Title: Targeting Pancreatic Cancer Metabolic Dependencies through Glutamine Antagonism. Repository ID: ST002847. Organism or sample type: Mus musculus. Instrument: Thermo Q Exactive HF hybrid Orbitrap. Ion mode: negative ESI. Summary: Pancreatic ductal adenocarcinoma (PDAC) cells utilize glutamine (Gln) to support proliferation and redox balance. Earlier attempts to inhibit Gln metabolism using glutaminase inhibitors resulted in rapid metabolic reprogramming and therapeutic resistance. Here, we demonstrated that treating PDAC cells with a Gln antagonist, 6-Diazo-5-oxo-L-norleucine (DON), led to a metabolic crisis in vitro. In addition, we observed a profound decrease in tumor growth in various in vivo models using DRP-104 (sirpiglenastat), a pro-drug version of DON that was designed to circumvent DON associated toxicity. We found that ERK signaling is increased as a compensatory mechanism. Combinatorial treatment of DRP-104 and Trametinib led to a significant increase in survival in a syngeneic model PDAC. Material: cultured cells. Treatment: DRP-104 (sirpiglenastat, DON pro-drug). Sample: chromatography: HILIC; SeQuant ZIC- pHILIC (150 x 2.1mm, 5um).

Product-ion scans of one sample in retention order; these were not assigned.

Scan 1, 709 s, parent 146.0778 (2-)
Masse 77.986 Int. 3
Masse 77.991 Int. 3
Masse 78.007 Int. 4
Masse 78.012 Int. 4
Masse 102.055 Int. 100
Masse 121.857 Int. 3
Masse 121.870 Int. 3
Masse 121.888 Int. 4
Masse 121.899 Int. 5
Masse 128.034 Int. 49

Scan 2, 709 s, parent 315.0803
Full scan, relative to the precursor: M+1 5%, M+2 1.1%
Masse 78.002 Int. 15
Masse 78.013 Int. 20
Masse 102.055 Int. 15
Masse 121.858 Int. 16
Masse 121.874 Int. 18
Masse 121.895 Int. 16
Masse 128.034 Int. 11
Masse 146.045 Int. 100
Masse 168.027 Int. 28
Masse 315.079 Int. 17

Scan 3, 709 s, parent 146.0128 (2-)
Masse 102.055 Int. 100
Masse 128.034 Int. 47

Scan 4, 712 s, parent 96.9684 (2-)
Masse 77.976 Int. 4
Masse 77.985 Int. 4
Masse 77.990 Int. 10
Masse 77.999 Int. 8
Masse 78.006 Int. 4
Masse 78.011 Int. 9
Masse 78.023 Int. 4
Masse 78.958 Int. 100
Masse 96.969 Int. 12
Masse 110.976 Int. 3

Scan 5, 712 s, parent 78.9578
Masse 77.976 Int. 2
Masse 77.984 Int. 2
Masse 77.989 Int. 4
Masse 77.997 Int. 3
Masse 78.004 Int. 2
Masse 78.008 Int. 4
Masse 78.014 Int. 3
Masse 78.019 Int. 2
Masse 78.024 Int. 1
Masse 78.958 Int. 100

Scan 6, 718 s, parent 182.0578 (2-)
Masse 77.992 Int. 5
Masse 78.005 Int. 3
Masse 78.015 Int. 5
Masse 78.958 Int. 100
Masse 95.961 Int. 3
Masse 96.968 Int. 4
Masse 121.855 Int. 6
Masse 121.880 Int. 8
Masse 121.900 Int. 5
Masse 182.059 Int. 7

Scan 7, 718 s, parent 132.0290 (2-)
Masse 71.013 Int. 25
Masse 77.991 Int. 30
Masse 78.014 Int. 27
Masse 88.039 Int. 100
Masse 115.003 Int. 27
Masse 121.860 Int. 20
Masse 121.874 Int. 27
Masse 121.893 Int. 22
Masse 121.904 Int. 20
Masse 132.029 Int. 32

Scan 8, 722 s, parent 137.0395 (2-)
Masse 74.023 Int. 18
Masse 77.987 Int. 8
Masse 78.010 Int. 7
Masse 78.022 Int. 5
Masse 92.047 Int. 100
Masse 119.016 Int. 27
Masse 121.854 Int. 10
Masse 121.876 Int. 12
Masse 121.899 Int. 10
Masse 137.040 Int. 34

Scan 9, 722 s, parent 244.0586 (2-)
Masse 77.988 Int. 86
Masse 78.007 Int. 85
Masse 78.012 Int. 72
Masse 78.958 Int. 60
Masse 96.969 Int. 90
Masse 121.848 Int. 76
Masse 121.858 Int. 43
Masse 121.870 Int. 53
Masse 121.886 Int. 100
Masse 121.897 Int. 86

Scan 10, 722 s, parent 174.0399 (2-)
Masse 58.029 Int. 25
Masse 77.991 Int. 23
Masse 78.002 Int. 20
Masse 78.011 Int. 25
Masse 88.039 Int. 100
Masse 121.855 Int. 31
Masse 121.877 Int. 34
Masse 121.895 Int. 23
Masse 130.050 Int. 32
Masse 174.040 Int. 30

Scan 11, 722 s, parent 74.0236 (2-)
Masse 74.024 Int. 100
Masse 77.974 Int. 3
Masse 77.979 Int. 4
Masse 77.984 Int. 4
Masse 77.990 Int. 7
Masse 78.001 Int. 8
Masse 78.008 Int. 7
Masse 78.014 Int. 3
Masse 78.017 Int. 4
Masse 78.022 Int. 6

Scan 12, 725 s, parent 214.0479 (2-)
Masse 77.989 Int. 17
Masse 78.000 Int. 16
Masse 78.009 Int. 13
Masse 78.958 Int. 100
Masse 121.857 Int. 16
Masse 121.879 Int. 20
Masse 121.895 Int. 14
Masse 140.011 Int. 71
Masse 152.995 Int. 23
Masse 214.048 Int. 91

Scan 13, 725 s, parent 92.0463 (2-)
Masse 74.082 Int. 14
Masse 77.967 Int. 14
Masse 77.978 Int. 26
Masse 77.989 Int. 66
Masse 78.000 Int. 54
Masse 78.009 Int. 30
Masse 78.014 Int. 35
Masse 78.022 Int. 31
Masse 92.046 Int. 100
Masse 94.000 Int. 34

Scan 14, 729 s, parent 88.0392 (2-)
Masse 77.980 Int. 19
Masse 77.990 Int. 32
Masse 78.001 Int. 23
Masse 78.006 Int. 7
Masse 78.010 Int. 13
Masse 78.015 Int. 16
Masse 78.024 Int. 14
Masse 78.028 Int. 7
Masse 88.039 Int. 100
Masse 93.732 Int. 7

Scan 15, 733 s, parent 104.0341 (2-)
Masse 72.008 Int. 51
Masse 74.024 Int. 100
Masse 77.988 Int. 46
Masse 78.000 Int. 35
Masse 78.011 Int. 47
Masse 104.034 Int. 35
Masse 121.847 Int. 32
Masse 121.871 Int. 59
Masse 121.892 Int. 35
Masse 121.903 Int. 28

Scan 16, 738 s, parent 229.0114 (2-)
Masse 77.986 Int. 9
Masse 78.010 Int. 14
Masse 78.958 Int. 100
Masse 96.969 Int. 20
Masse 121.851 Int. 13
Masse 121.874 Int. 15
Masse 121.899 Int. 11
Masse 138.979 Int. 14
Masse 211.001 Int. 28
Masse 229.012 Int. 12

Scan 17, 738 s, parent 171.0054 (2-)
Masse 77.990 Int. 10
Masse 78.002 Int. 9
Masse 78.011 Int. 12
Masse 78.958 Int. 100
Masse 96.959 Int. 10
Masse 121.847 Int. 8
Masse 121.870 Int. 11
Masse 121.882 Int. 8
Masse 121.898 Int. 11
Masse 171.007 Int. 10

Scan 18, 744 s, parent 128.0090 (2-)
Masse 77.989 Int. 95
Masse 77.993 Int. 45
Masse 78.001 Int. 65
Masse 78.012 Int. 95
Masse 78.022 Int. 30
Masse 110.479 Int. 30
Masse 121.853 Int. 94
Masse 121.861 Int. 45
Masse 121.878 Int. 100
Masse 121.897 Int. 96

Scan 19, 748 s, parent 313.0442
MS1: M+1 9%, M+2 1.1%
Masse 77.988 Int. 3
Masse 78.012 Int. 3
Masse 78.958 Int. 75
Masse 96.969 Int. 100
Masse 101.035 Int. 4
Masse 121.856 Int. 2
Masse 121.870 Int. 3
Masse 138.979 Int. 20
Masse 141.029 Int. 2
Masse 313.045 Int. 36

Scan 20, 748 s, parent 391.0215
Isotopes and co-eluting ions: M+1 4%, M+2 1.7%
Masse 77.989 Int. 9
Masse 78.958 Int. 100
Masse 156.935 Int. 27
Masse 174.947 Int. 20
Masse 257.024 Int. 10
Masse 318.981 Int. 13
Masse 336.991 Int. 11
Masse 355.000 Int. 28
Masse 373.012 Int. 29
Masse 391.022 Int. 31

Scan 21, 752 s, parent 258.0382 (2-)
Masse 77.991 Int. 6
Masse 77.999 Int. 6
Masse 78.009 Int. 9
Masse 78.958 Int. 69
Masse 121.858 Int. 7
Masse 121.872 Int. 10
Masse 121.892 Int. 8
Masse 171.006 Int. 100
Masse 212.787 Int. 8
Masse 258.039 Int. 12

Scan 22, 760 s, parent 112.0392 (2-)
Masse 77.976 Int. 45
Masse 77.986 Int. 75
Masse 77.997 Int. 34
Masse 78.002 Int. 37
Masse 78.011 Int. 100
Masse 78.018 Int. 36
Masse 78.023 Int. 42
Masse 121.851 Int. 90
Masse 121.871 Int. 96
Masse 121.896 Int. 93

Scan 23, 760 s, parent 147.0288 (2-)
Masse 77.989 Int. 71
Masse 78.001 Int. 50
Masse 78.011 Int. 59
Masse 78.017 Int. 42
Masse 85.028 Int. 50
Masse 121.850 Int. 42
Masse 121.874 Int. 77
Masse 121.886 Int. 55
Masse 121.904 Int. 48
Masse 129.019 Int. 100

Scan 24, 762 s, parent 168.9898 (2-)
Masse 77.988 Int. 18
Masse 78.001 Int. 20
Masse 78.010 Int. 14
Masse 78.958 Int. 69
Masse 96.969 Int. 100
Masse 121.849 Int. 11
Masse 121.860 Int. 13
Masse 121.873 Int. 19
Masse 121.891 Int. 13
Masse 121.902 Int. 17

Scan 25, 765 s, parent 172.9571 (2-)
Masse 76.969 Int. 5
Masse 77.987 Int. 7
Masse 78.009 Int. 6
Masse 78.022 Int. 4
Masse 121.848 Int. 7
Masse 121.860 Int. 4
Masse 121.878 Int. 7
Masse 121.903 Int. 5
Masse 154.947 Int. 100
Masse 172.957 Int. 15

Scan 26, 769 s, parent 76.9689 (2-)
Masse 59.966 Int. 4
Masse 76.969 Int. 100
Masse 87.229 Int. 1
Masse 94.980 Int. 46

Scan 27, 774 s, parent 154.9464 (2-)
Masse 77.988 Int. 3
Masse 77.993 Int. 3
Masse 78.002 Int. 8
Masse 78.015 Int. 6
Masse 121.853 Int. 7
Masse 121.872 Int. 4
Masse 121.883 Int. 6
Masse 121.895 Int. 5
Masse 154.947 Int. 100
Masse 172.957 Int. 11

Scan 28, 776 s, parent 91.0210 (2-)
Masse 59.966 Int. 15
Masse 74.990 Int. 76
Masse 75.961 Int. 7
Masse 77.979 Int. 6
Masse 77.990 Int. 13
Masse 78.001 Int. 10
Masse 78.009 Int. 10
Masse 78.023 Int. 7
Masse 91.021 Int. 10
Masse 93.000 Int. 100

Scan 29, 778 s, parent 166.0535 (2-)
Masse 77.979 Int. 6
Masse 77.991 Int. 11
Masse 78.007 Int. 6
Masse 78.012 Int. 14
Masse 78.022 Int. 6
Masse 79.956 Int. 55
Masse 121.855 Int. 15
Masse 121.879 Int. 13
Masse 121.897 Int. 15
Masse 166.054 Int. 100

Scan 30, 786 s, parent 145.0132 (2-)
Masse 77.977 Int. 32
Masse 77.991 Int. 58
Masse 77.999 Int. 53
Masse 78.006 Int. 68
Masse 78.011 Int. 62
Masse 78.018 Int. 37
Masse 110.621 Int. 40
Masse 121.850 Int. 57
Masse 121.878 Int. 100
Masse 121.898 Int. 77

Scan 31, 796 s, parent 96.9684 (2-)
Masse 77.989 Int. 4
Masse 78.001 Int. 3
Masse 78.009 Int. 3
Masse 78.958 Int. 100
Masse 96.969 Int. 9

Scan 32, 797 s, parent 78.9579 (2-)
Masse 60.937 Int. 1
Masse 62.963 Int. 1
Masse 78.958 Int. 100
Masse 93.730 Int. 1
Masse 95.559 Int. 1
Masse 96.976 Int. 1

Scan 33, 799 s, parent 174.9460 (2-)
Masse 77.985 Int. 5
Masse 77.990 Int. 10
Masse 78.009 Int. 8
Masse 78.014 Int. 5
Masse 78.958 Int. 100
Masse 121.856 Int. 10
Masse 121.871 Int. 8
Masse 121.892 Int. 7
Masse 121.903 Int. 6
Masse 174.948 Int. 9

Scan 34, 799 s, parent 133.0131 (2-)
Masse 71.013 Int. 77
Masse 77.989 Int. 83
Masse 78.002 Int. 60
Masse 78.011 Int. 79
Masse 115.003 Int. 100
Masse 121.848 Int. 43
Masse 121.872 Int. 72
Masse 121.902 Int. 63
Masse 121.920 Int. 33
Masse 133.013 Int. 37

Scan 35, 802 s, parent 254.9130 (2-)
Masse 77.987 Int. 7
Masse 78.012 Int. 9
Masse 78.958 Int. 33
Masse 121.853 Int. 9
Masse 121.874 Int. 9
Masse 121.901 Int. 7
Masse 156.936 Int. 34
Masse 218.892 Int. 6
Masse 236.903 Int. 100
Masse 254.914 Int. 20

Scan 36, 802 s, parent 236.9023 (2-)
Masse 77.992 Int. 6
Masse 78.005 Int. 4
Masse 78.015 Int. 6
Masse 78.958 Int. 48
Masse 121.857 Int. 7
Masse 121.881 Int. 6
Masse 121.900 Int. 5
Masse 156.936 Int. 8
Masse 218.892 Int. 12
Masse 236.903 Int. 100

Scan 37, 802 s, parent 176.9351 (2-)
Masse 77.999 Int. 2
Masse 78.958 Int. 100
Masse 121.853 Int. 4
Masse 121.876 Int. 4
Masse 121.897 Int. 3
Masse 158.925 Int. 27
Masse 176.936 Int. 26

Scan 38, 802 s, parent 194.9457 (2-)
Masse 78.003 Int. 5
Masse 78.013 Int. 5
Masse 78.958 Int. 63
Masse 96.969 Int. 100
Masse 121.859 Int. 6
Masse 121.874 Int. 4
Masse 121.886 Int. 5
Masse 121.906 Int. 4
Masse 158.925 Int. 5
Masse 176.935 Int. 11

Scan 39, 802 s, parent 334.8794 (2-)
Masse 77.993 Int. 10
Masse 78.958 Int. 40
Masse 121.861 Int. 10
Masse 121.881 Int. 11
Masse 218.892 Int. 10
Masse 236.903 Int. 100
Masse 254.914 Int. 28
Masse 298.858 Int. 11
Masse 316.870 Int. 11
Masse 334.879 Int. 15

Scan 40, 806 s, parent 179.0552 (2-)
Masse 77.991 Int. 46
Masse 78.002 Int. 39
Masse 78.016 Int. 28
Masse 87.008 Int. 83
Masse 99.007 Int. 23
Masse 121.860 Int. 36
Masse 121.882 Int. 44
Masse 121.897 Int. 42
Masse 161.045 Int. 74
Masse 179.055 Int. 100

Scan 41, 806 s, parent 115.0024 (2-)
Masse 71.013 Int. 48
Masse 77.989 Int. 61
Masse 77.997 Int. 26
Masse 78.002 Int. 61
Masse 78.012 Int. 65
Masse 121.852 Int. 59
Masse 121.863 Int. 26
Masse 121.869 Int. 29
Masse 121.877 Int. 100
Masse 121.897 Int. 66

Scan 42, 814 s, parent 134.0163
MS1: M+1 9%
Masse 77.979 Int. 45
Masse 77.991 Int. 95
Masse 78.003 Int. 66
Masse 78.012 Int. 78
Masse 116.006 Int. 87
Masse 121.837 Int. 36
Masse 121.860 Int. 72
Masse 121.883 Int. 50
Masse 121.900 Int. 100
Masse 134.017 Int. 36

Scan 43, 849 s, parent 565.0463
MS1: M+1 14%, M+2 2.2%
Masse 77.993 Int. 33
Masse 78.003 Int. 28
Masse 78.008 Int. 24
Masse 78.017 Int. 25
Masse 78.958 Int. 100
Masse 96.968 Int. 26
Masse 121.863 Int. 24
Masse 121.883 Int. 39
Masse 323.029 Int. 71
Masse 565.047 Int. 54

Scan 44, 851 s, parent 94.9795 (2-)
Masse 76.969 Int. 100
Masse 77.990 Int. 4
Masse 78.001 Int. 4
Masse 78.012 Int. 4
Masse 94.980 Int. 60

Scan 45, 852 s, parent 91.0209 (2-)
Masse 59.966 Int. 14
Masse 74.990 Int. 73
Masse 75.961 Int. 6
Masse 77.980 Int. 7
Masse 77.990 Int. 11
Masse 78.005 Int. 6
Masse 78.013 Int. 10
Masse 78.025 Int. 7
Masse 91.021 Int. 10
Masse 93.000 Int. 100

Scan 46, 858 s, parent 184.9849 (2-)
Masse 77.991 Int. 10
Masse 77.997 Int. 7
Masse 78.005 Int. 13
Masse 78.017 Int. 15
Masse 78.958 Int. 100
Masse 96.969 Int. 35
Masse 121.864 Int. 9
Masse 121.881 Int. 19
Masse 121.903 Int. 14
Masse 184.986 Int. 9

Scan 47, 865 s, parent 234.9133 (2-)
Masse 77.993 Int. 17
Masse 78.005 Int. 12
Masse 78.014 Int. 11
Masse 78.020 Int. 9
Masse 78.958 Int. 51
Masse 121.865 Int. 14
Masse 121.889 Int. 12
Masse 121.905 Int. 15
Masse 216.903 Int. 21
Masse 234.914 Int. 100

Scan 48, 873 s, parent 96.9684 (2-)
Masse 78.014 Int. 2
Masse 78.958 Int. 100
Masse 79.956 Int. 2
Masse 96.969 Int. 9

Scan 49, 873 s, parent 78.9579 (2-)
Masse 62.963 Int. 1
Masse 78.958 Int. 100
Masse 95.669 Int. 1

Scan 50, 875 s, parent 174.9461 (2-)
Masse 77.990 Int. 5
Masse 78.002 Int. 5
Masse 78.017 Int. 4
Masse 78.026 Int. 3
Masse 78.958 Int. 100
Masse 121.863 Int. 4
Masse 121.875 Int. 5
Masse 121.886 Int. 3
Masse 121.904 Int. 6
Masse 174.948 Int. 8

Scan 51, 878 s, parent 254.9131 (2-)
Masse 78.002 Int. 20
Masse 78.009 Int. 13
Masse 78.958 Int. 42
Masse 121.862 Int. 13
Masse 121.875 Int. 17
Masse 121.888 Int. 17
Masse 121.905 Int. 17
Masse 156.936 Int. 44
Masse 236.903 Int. 100
Masse 254.914 Int. 23

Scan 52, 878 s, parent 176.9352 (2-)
Masse 77.993 Int. 11
Masse 78.000 Int. 10
Masse 78.016 Int. 11
Masse 78.958 Int. 100
Masse 121.856 Int. 17
Masse 121.872 Int. 10
Masse 121.884 Int. 13
Masse 121.904 Int. 14
Masse 158.924 Int. 19
Masse 176.935 Int. 19

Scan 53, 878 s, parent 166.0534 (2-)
Masse 77.992 Int. 15
Masse 78.002 Int. 16
Masse 78.009 Int. 11
Masse 78.013 Int. 20
Masse 78.025 Int. 11
Masse 79.956 Int. 46
Masse 121.861 Int. 11
Masse 121.878 Int. 26
Masse 121.902 Int. 19
Masse 166.054 Int. 100

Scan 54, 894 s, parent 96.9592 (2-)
Masse 77.995 Int. 3
Masse 78.005 Int. 3
Masse 78.017 Int. 3
Masse 78.958 Int. 100
Masse 79.956 Int. 5
Masse 96.959 Int. 38

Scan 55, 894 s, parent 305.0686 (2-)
Masse 78.002 Int. 41
Masse 78.007 Int. 46
Masse 78.016 Int. 74
Masse 121.859 Int. 80
Masse 121.881 Int. 100
Masse 121.910 Int. 49
Masse 128.034 Int. 60
Masse 143.046 Int. 56
Masse 211.947 Int. 57
Masse 272.089 Int. 50

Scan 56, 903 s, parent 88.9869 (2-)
Masse 60.992 Int. 41
Masse 77.978 Int. 23
Masse 77.984 Int. 24
Masse 77.989 Int. 24
Masse 77.993 Int. 91
Masse 78.004 Int. 81
Masse 78.012 Int. 37
Masse 78.017 Int. 100
Masse 78.025 Int. 30
Masse 78.030 Int. 26

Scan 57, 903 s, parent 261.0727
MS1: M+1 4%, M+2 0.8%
Masse 77.992 Int. 54
Masse 78.003 Int. 43
Masse 78.018 Int. 41
Masse 121.856 Int. 49
Masse 121.879 Int. 81
Masse 121.890 Int. 38
Masse 121.908 Int. 42
Masse 145.061 Int. 100
Masse 146.045 Int. 57
Masse 261.072 Int. 80

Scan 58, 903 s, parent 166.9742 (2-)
Masse 77.993 Int. 11
Masse 78.005 Int. 9
Masse 78.014 Int. 9
Masse 78.020 Int. 4
Masse 78.029 Int. 4
Masse 78.958 Int. 100
Masse 121.865 Int. 8
Masse 121.877 Int. 6
Masse 121.889 Int. 6
Masse 121.907 Int. 10

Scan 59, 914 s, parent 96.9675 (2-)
Masse 77.991 Int. 4
Masse 78.003 Int. 4
Masse 78.017 Int. 6
Masse 78.958 Int. 100
Masse 79.956 Int. 77

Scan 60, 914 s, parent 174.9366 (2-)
Masse 76.969 Int. 30
Masse 78.004 Int. 10
Masse 78.019 Int. 10
Masse 78.958 Int. 47
Masse 94.980 Int. 29
Masse 96.959 Int. 10
Masse 121.880 Int. 16
Masse 121.909 Int. 11
Masse 156.926 Int. 81
Masse 174.937 Int. 100

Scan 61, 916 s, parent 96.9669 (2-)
Masse 77.993 Int. 6
Masse 78.007 Int. 6
Masse 78.018 Int. 6
Masse 78.958 Int. 56
Masse 79.956 Int. 100

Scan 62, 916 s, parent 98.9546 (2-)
Masse 77.983 Int. 2
Masse 77.994 Int. 3
Masse 78.000 Int. 3
Masse 78.005 Int. 2
Masse 78.010 Int. 2
Masse 78.018 Int. 5
Masse 78.026 Int. 2
Masse 78.031 Int. 2
Masse 81.952 Int. 13
Masse 98.955 Int. 100

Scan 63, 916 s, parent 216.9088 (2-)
Masse 77.995 Int. 8
Masse 78.008 Int. 5
Masse 78.018 Int. 8
Masse 78.027 Int. 4
Masse 79.956 Int. 4
Masse 96.959 Int. 100
Masse 121.864 Int. 8
Masse 121.888 Int. 7
Masse 121.896 Int. 4
Masse 121.908 Int. 8

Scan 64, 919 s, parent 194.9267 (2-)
Masse 77.996 Int. 3
Masse 78.005 Int. 2
Masse 78.018 Int. 3
Masse 96.959 Int. 100
Masse 121.889 Int. 4

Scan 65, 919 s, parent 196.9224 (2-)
Masse 77.998 Int. 23
Masse 78.008 Int. 24
Masse 78.013 Int. 20
Masse 96.959 Int. 100
Masse 98.955 Int. 80
Masse 98.963 Int. 17
Masse 121.865 Int. 28
Masse 121.884 Int. 34
Masse 121.894 Int. 19
Masse 121.909 Int. 32

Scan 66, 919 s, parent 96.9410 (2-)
Masse 77.996 Int. 6
Masse 78.008 Int. 4
Masse 78.017 Int. 5
Masse 78.958 Int. 26
Masse 79.956 Int. 100

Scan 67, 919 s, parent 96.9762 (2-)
Masse 77.984 Int. 5
Masse 77.992 Int. 5
Masse 78.007 Int. 6
Masse 78.018 Int. 9
Masse 78.029 Int. 5
Masse 78.958 Int. 29
Masse 79.956 Int. 100

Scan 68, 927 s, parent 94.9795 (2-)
Masse 76.969 Int. 100
Masse 77.983 Int. 2
Masse 77.990 Int. 2
Masse 77.996 Int. 3
Masse 78.003 Int. 3
Masse 78.012 Int. 3
Masse 78.028 Int. 2
Masse 94.980 Int. 57

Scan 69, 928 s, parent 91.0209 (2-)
Masse 59.966 Int. 13
Masse 74.990 Int. 68
Masse 75.961 Int. 6
Masse 77.983 Int. 5
Masse 77.994 Int. 11
Masse 78.004 Int. 6
Masse 78.017 Int. 12
Masse 78.030 Int. 5
Masse 91.021 Int. 10
Masse 93.000 Int. 100

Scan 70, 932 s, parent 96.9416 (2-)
Masse 77.994 Int. 7
Masse 78.007 Int. 5
Masse 78.017 Int. 7
Masse 78.958 Int. 32
Masse 79.956 Int. 100

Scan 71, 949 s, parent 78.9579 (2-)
Masse 62.963 Int. 1
Masse 65.833 Int. 1
Masse 75.755 Int. 1
Masse 78.958 Int. 100
Masse 95.781 Int. 1
Masse 95.788 Int. 1

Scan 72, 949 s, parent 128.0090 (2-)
Masse 77.981 Int. 34
Masse 77.994 Int. 73
Masse 78.001 Int. 38
Masse 78.007 Int. 59
Masse 78.017 Int. 78
Masse 121.859 Int. 88
Masse 121.874 Int. 31
Masse 121.885 Int. 100
Masse 121.903 Int. 81
Masse 128.009 Int. 41

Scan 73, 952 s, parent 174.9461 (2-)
Masse 77.990 Int. 5
Masse 77.995 Int. 5
Masse 78.006 Int. 4
Masse 78.015 Int. 10
Masse 78.958 Int. 100
Masse 121.859 Int. 11
Masse 121.881 Int. 14
Masse 121.898 Int. 5
Masse 121.908 Int. 5
Masse 156.925 Int. 8

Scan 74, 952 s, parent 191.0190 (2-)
Masse 77.994 Int. 22
Masse 78.003 Int. 17
Masse 78.016 Int. 24
Masse 85.028 Int. 19
Masse 87.008 Int. 30
Masse 111.008 Int. 100
Masse 121.865 Int. 16
Masse 121.883 Int. 33
Masse 121.908 Int. 18
Masse 191.020 Int. 15

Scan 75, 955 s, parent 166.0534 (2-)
Masse 77.994 Int. 18
Masse 78.015 Int. 17
Masse 78.027 Int. 7
Masse 79.956 Int. 51
Masse 121.861 Int. 21
Masse 121.878 Int. 13
Masse 121.890 Int. 10
Masse 121.901 Int. 18
Masse 121.925 Int. 8
Masse 166.054 Int. 100

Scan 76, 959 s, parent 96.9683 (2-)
Masse 77.994 Int. 6
Masse 78.002 Int. 2
Masse 78.008 Int. 4
Masse 78.019 Int. 4
Masse 78.030 Int. 2
Masse 78.958 Int. 100
Masse 79.956 Int. 8
Masse 96.968 Int. 11

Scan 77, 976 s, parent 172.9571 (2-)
Masse 76.969 Int. 7
Masse 77.991 Int. 8
Masse 78.005 Int. 8
Masse 78.016 Int. 10
Masse 111.008 Int. 10
Masse 121.854 Int. 7
Masse 121.882 Int. 12
Masse 121.904 Int. 10
Masse 154.947 Int. 100
Masse 172.957 Int. 16

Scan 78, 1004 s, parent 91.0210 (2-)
Masse 59.966 Int. 14
Masse 74.990 Int. 71
Masse 75.961 Int. 7
Masse 77.985 Int. 5
Masse 77.995 Int. 11
Masse 78.005 Int. 7
Masse 78.018 Int. 12
Masse 78.031 Int. 4
Masse 91.021 Int. 10
Masse 93.000 Int. 100

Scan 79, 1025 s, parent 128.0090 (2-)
Masse 77.996 Int. 100
Masse 78.006 Int. 54
Masse 78.013 Int. 83
Masse 78.018 Int. 71
Masse 121.862 Int. 90
Masse 121.892 Int. 98
Masse 121.896 Int. 72
Masse 121.905 Int. 53
Masse 121.916 Int. 51
Masse 128.009 Int. 85

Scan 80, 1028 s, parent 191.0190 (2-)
Masse 77.999 Int. 11
Masse 78.011 Int. 9
Masse 78.020 Int. 8
Masse 85.029 Int. 20
Masse 87.008 Int. 33
Masse 111.008 Int. 100
Masse 121.869 Int. 11
Masse 121.893 Int. 14
Masse 121.911 Int. 10
Masse 191.020 Int. 16

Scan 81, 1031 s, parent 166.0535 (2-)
Masse 77.995 Int. 9
Masse 78.009 Int. 16
Masse 78.015 Int. 11
Masse 78.019 Int. 13
Masse 78.026 Int. 9
Masse 79.956 Int. 62
Masse 121.887 Int. 21
Masse 121.900 Int. 11
Masse 121.908 Int. 11
Masse 166.054 Int. 100

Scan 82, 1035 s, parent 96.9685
Masse 77.986 Int. 3
Masse 77.996 Int. 8
Masse 78.007 Int. 8
Masse 78.012 Int. 3
Masse 78.020 Int. 9
Masse 78.029 Int. 3
Masse 78.958 Int. 100
Masse 96.968 Int. 9

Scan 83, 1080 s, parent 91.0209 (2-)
Masse 59.966 Int. 15
Masse 74.990 Int. 79
Masse 75.961 Int. 6
Masse 77.998 Int. 12
Masse 78.006 Int. 5
Masse 78.012 Int. 6
Masse 78.018 Int. 4
Masse 78.024 Int. 8
Masse 91.021 Int. 8
Masse 93.000 Int. 100

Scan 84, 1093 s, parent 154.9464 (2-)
Masse 77.999 Int. 7
Masse 78.010 Int. 7
Masse 78.017 Int. 5
Masse 121.861 Int. 5
Masse 121.872 Int. 5
Masse 121.882 Int. 5
Masse 121.893 Int. 6
Masse 121.909 Int. 8
Masse 154.947 Int. 100
Masse 172.957 Int. 9

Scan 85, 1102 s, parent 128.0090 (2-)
Masse 77.988 Int. 40
Masse 78.000 Int. 61
Masse 78.007 Int. 39
Masse 78.013 Int. 56
Masse 78.022 Int. 69
Masse 121.865 Int. 58
Masse 121.890 Int. 100
Masse 121.901 Int. 65
Masse 121.920 Int. 42
Masse 128.009 Int. 74

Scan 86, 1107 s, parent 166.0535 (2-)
Masse 77.999 Int. 14
Masse 78.012 Int. 10
Masse 78.023 Int. 15
Masse 78.034 Int. 7
Masse 79.956 Int. 59
Masse 121.862 Int. 6
Masse 121.873 Int. 10
Masse 121.888 Int. 17
Masse 121.910 Int. 14
Masse 166.054 Int. 100

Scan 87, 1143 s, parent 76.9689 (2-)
Masse 55.323 Int. 1
Masse 59.966 Int. 5
Masse 76.969 Int. 100
Masse 94.980 Int. 42

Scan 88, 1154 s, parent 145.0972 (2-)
Masse 77.986 Int. 19
Masse 77.997 Int. 29
Masse 78.008 Int. 16
Masse 78.021 Int. 36
Masse 110.181 Int. 17
Masse 121.865 Int. 32
Masse 121.887 Int. 27
Masse 121.897 Int. 15
Masse 121.913 Int. 41
Masse 145.097 Int. 100

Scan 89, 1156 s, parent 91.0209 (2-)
Masse 59.966 Int. 14
Masse 74.990 Int. 79
Masse 75.961 Int. 6
Masse 78.000 Int. 11
Masse 78.011 Int. 9
Masse 78.019 Int. 7
Masse 78.023 Int. 11
Masse 78.036 Int. 4
Masse 91.021 Int. 11
Masse 93.000 Int. 100

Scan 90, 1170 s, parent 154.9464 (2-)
Masse 78.002 Int. 7
Masse 78.014 Int. 5
Masse 78.023 Int. 5
Masse 78.028 Int. 4
Masse 121.870 Int. 5
Masse 121.893 Int. 9
Masse 121.904 Int. 7
Masse 121.922 Int. 5
Masse 154.947 Int. 100
Masse 172.957 Int. 10

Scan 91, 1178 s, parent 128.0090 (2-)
Masse 78.000 Int. 55
Masse 78.010 Int. 37
Masse 78.016 Int. 29
Masse 78.022 Int. 65
Masse 78.035 Int. 24
Masse 110.313 Int. 26
Masse 121.875 Int. 57
Masse 121.895 Int. 100
Masse 121.919 Int. 63
Masse 128.010 Int. 44

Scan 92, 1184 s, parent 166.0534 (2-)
Masse 78.001 Int. 14
Masse 78.010 Int. 11
Masse 78.018 Int. 9
Masse 78.023 Int. 14
Masse 79.956 Int. 61
Masse 121.869 Int. 14
Masse 121.880 Int. 8
Masse 121.898 Int. 23
Masse 121.921 Int. 10
Masse 166.054 Int. 100

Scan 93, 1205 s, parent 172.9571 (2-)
Masse 76.969 Int. 6
Masse 77.999 Int. 2
Masse 78.023 Int. 3
Masse 121.867 Int. 3
Masse 121.889 Int. 2
Masse 121.916 Int. 3
Masse 131.082 Int. 15
Masse 154.947 Int. 100
Masse 172.957 Int. 15

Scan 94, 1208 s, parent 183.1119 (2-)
Masse 77.999 Int. 9
Masse 78.011 Int. 12
Masse 78.027 Int. 9
Masse 78.036 Int. 7
Masse 121.877 Int. 10
Masse 121.889 Int. 12
Masse 121.902 Int. 11
Masse 121.919 Int. 13
Masse 138.093 Int. 100
Masse 183.113 Int. 11

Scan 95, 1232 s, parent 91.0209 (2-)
Masse 59.966 Int. 10
Masse 74.990 Int. 75
Masse 75.961 Int. 6
Masse 77.986 Int. 4
Masse 77.997 Int. 7
Masse 78.002 Int. 5
Masse 78.022 Int. 12
Masse 78.035 Int. 4
Masse 91.021 Int. 9
Masse 93.000 Int. 100

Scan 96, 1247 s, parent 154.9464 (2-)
Masse 78.000 Int. 5
Masse 78.005 Int. 3
Masse 78.013 Int. 5
Masse 78.022 Int. 5
Masse 78.028 Int. 3
Masse 121.871 Int. 7
Masse 121.896 Int. 8
Masse 121.915 Int. 6
Masse 154.947 Int. 100
Masse 172.958 Int. 9

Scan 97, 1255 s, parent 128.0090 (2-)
Masse 78.002 Int. 90
Masse 78.008 Int. 36
Masse 78.016 Int. 60
Masse 78.027 Int. 77
Masse 78.038 Int. 39
Masse 121.876 Int. 100
Masse 121.902 Int. 76
Masse 121.912 Int. 37
Masse 121.923 Int. 68
Masse 128.009 Int. 76

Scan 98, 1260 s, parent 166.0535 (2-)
Masse 78.001 Int. 11
Masse 78.014 Int. 15
Masse 78.024 Int. 12
Masse 78.029 Int. 5
Masse 79.956 Int. 56
Masse 121.852 Int. 6
Masse 121.875 Int. 14
Masse 121.901 Int. 16
Masse 121.919 Int. 16
Masse 166.054 Int. 100

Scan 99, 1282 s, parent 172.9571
Masse 76.969 Int. 5
Masse 78.003 Int. 3
Masse 78.013 Int. 3
Masse 78.025 Int. 3
Masse 121.880 Int. 2
Masse 121.898 Int. 3
Masse 154.913 Int. 2
Masse 154.947 Int. 100
Masse 172.957 Int. 15

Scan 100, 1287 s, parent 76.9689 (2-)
Masse 59.966 Int. 4
Masse 61.963 Int. 1
Masse 76.969 Int. 100
Masse 94.980 Int. 49

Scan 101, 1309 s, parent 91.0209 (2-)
Masse 59.966 Int. 14
Masse 74.990 Int. 75
Masse 75.961 Int. 6
Masse 77.990 Int. 5
Masse 78.002 Int. 11
Masse 78.015 Int. 7
Masse 78.024 Int. 11
Masse 78.029 Int. 4
Masse 91.021 Int. 8
Masse 93.000 Int. 100

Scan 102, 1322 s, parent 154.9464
Masse 78.001 Int. 6
Masse 78.012 Int. 5
Masse 78.020 Int. 3
Masse 78.024 Int. 6
Masse 121.867 Int. 3
Masse 121.877 Int. 2
Masse 121.898 Int. 8
Masse 121.912 Int. 3
Masse 121.922 Int. 3
Masse 154.947 Int. 100

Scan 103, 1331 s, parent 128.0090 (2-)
Masse 77.989 Int. 32
Masse 78.004 Int. 52
Masse 78.013 Int. 66
Masse 78.018 Int. 49
Masse 78.026 Int. 49
Masse 121.877 Int. 63
Masse 121.895 Int. 100
Masse 121.904 Int. 52
Masse 121.919 Int. 66
Masse 128.009 Int. 80

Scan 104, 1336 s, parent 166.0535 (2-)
Masse 78.003 Int. 15
Masse 78.016 Int. 8
Masse 78.026 Int. 12
Masse 78.037 Int. 7
Masse 79.956 Int. 52
Masse 121.855 Int. 5
Masse 121.870 Int. 9
Masse 121.897 Int. 17
Masse 121.918 Int. 15
Masse 166.054 Int. 100

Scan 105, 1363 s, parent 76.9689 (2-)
Masse 59.966 Int. 5
Masse 76.969 Int. 100
Masse 85.047 Int. 1
Masse 93.725 Int. 1
Masse 94.980 Int. 44

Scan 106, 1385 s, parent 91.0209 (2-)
Masse 59.966 Int. 11
Masse 74.990 Int. 79
Masse 75.961 Int. 6
Masse 77.994 Int. 3
Masse 78.001 Int. 9
Masse 78.014 Int. 9
Masse 78.023 Int. 8
Masse 78.033 Int. 4
Masse 91.021 Int. 8
Masse 93.000 Int. 100

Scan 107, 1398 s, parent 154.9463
Masse 76.969 Int. 3
Masse 78.000 Int. 4
Masse 78.011 Int. 3
Masse 78.019 Int. 4
Masse 78.024 Int. 5
Masse 78.032 Int. 2
Masse 121.876 Int. 7
Masse 121.898 Int. 8
Masse 121.913 Int. 3
Masse 154.947 Int. 100

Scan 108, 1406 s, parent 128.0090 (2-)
Masse 78.002 Int. 62
Masse 78.013 Int. 57
Masse 78.021 Int. 57
Masse 78.027 Int. 47
Masse 78.034 Int. 50
Masse 121.848 Int. 34
Masse 121.868 Int. 89
Masse 121.890 Int. 98
Masse 121.916 Int. 100
Masse 128.009 Int. 71

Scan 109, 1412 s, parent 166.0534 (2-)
Masse 77.989 Int. 7
Masse 78.003 Int. 10
Masse 78.010 Int. 10
Masse 78.021 Int. 11
Masse 78.036 Int. 6
Masse 79.956 Int. 58
Masse 121.868 Int. 13
Masse 121.894 Int. 20
Masse 121.915 Int. 16
Masse 166.054 Int. 100

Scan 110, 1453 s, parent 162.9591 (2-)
Masse 56.995 Int. 100
Masse 78.000 Int. 38
Masse 78.012 Int. 42
Masse 78.027 Int. 47
Masse 121.870 Int. 36
Masse 121.881 Int. 31
Masse 121.894 Int. 58
Masse 121.923 Int. 53
Masse 122.966 Int. 92
Masse 166.956 Int. 49

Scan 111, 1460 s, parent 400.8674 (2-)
Masse 56.995 Int. 26
Masse 78.002 Int. 22
Masse 78.026 Int. 19
Masse 121.875 Int. 23
Masse 121.901 Int. 14
Masse 121.921 Int. 17
Masse 188.939 Int. 26
Masse 294.905 Int. 43
Masse 312.915 Int. 15
Masse 400.868 Int. 100

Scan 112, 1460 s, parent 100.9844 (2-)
Masse 56.995 Int. 61
Masse 60.992 Int. 38
Masse 77.993 Int. 33
Masse 78.001 Int. 79
Masse 78.014 Int. 87
Masse 78.024 Int. 100
Masse 78.033 Int. 36
Masse 78.039 Int. 32
Masse 95.450 Int. 32
Masse 110.110 Int. 49

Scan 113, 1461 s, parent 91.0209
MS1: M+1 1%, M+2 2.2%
Masse 59.966 Int. 18
Masse 74.990 Int. 100
Masse 75.961 Int. 7
Masse 78.003 Int. 13
Masse 78.013 Int. 8
Masse 78.019 Int. 9
Masse 78.027 Int. 12
Masse 78.032 Int. 6
Masse 78.039 Int. 5
Masse 91.021 Int. 11

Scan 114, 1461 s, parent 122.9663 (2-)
Masse 56.995 Int. 43
Masse 59.984 Int. 39
Masse 77.991 Int. 39
Masse 77.999 Int. 26
Masse 78.003 Int. 93
Masse 78.016 Int. 69
Masse 78.022 Int. 36
Masse 78.027 Int. 100
Masse 78.032 Int. 43
Masse 110.277 Int. 34

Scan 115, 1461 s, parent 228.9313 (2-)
Masse 56.995 Int. 13
Masse 78.002 Int. 13
Masse 78.016 Int. 8
Masse 78.027 Int. 8
Masse 121.873 Int. 14
Masse 121.900 Int. 15
Masse 121.922 Int. 12
Masse 188.939 Int. 100
Masse 206.949 Int. 26
Masse 228.931 Int. 8

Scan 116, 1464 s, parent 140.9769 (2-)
Masse 77.992 Int. 26
Masse 78.001 Int. 46
Masse 78.010 Int. 42
Masse 78.017 Int. 62
Masse 78.030 Int. 52
Masse 110.819 Int. 29
Masse 121.879 Int. 53
Masse 121.897 Int. 100
Masse 121.911 Int. 46
Masse 121.920 Int. 62

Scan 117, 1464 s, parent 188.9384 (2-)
Masse 56.995 Int. 32
Masse 59.984 Int. 23
Masse 78.004 Int. 21
Masse 78.014 Int. 23
Masse 78.026 Int. 25
Masse 121.878 Int. 21
Masse 121.897 Int. 35
Masse 121.923 Int. 19
Masse 188.939 Int. 100
Masse 206.949 Int. 19

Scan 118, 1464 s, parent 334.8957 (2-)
Masse 56.995 Int. 29
Masse 78.026 Int. 23
Masse 121.878 Int. 24
Masse 121.891 Int. 28
Masse 121.909 Int. 23
Masse 121.921 Int. 28
Masse 188.939 Int. 34
Masse 294.904 Int. 84
Masse 312.915 Int. 20
Masse 334.897 Int. 100
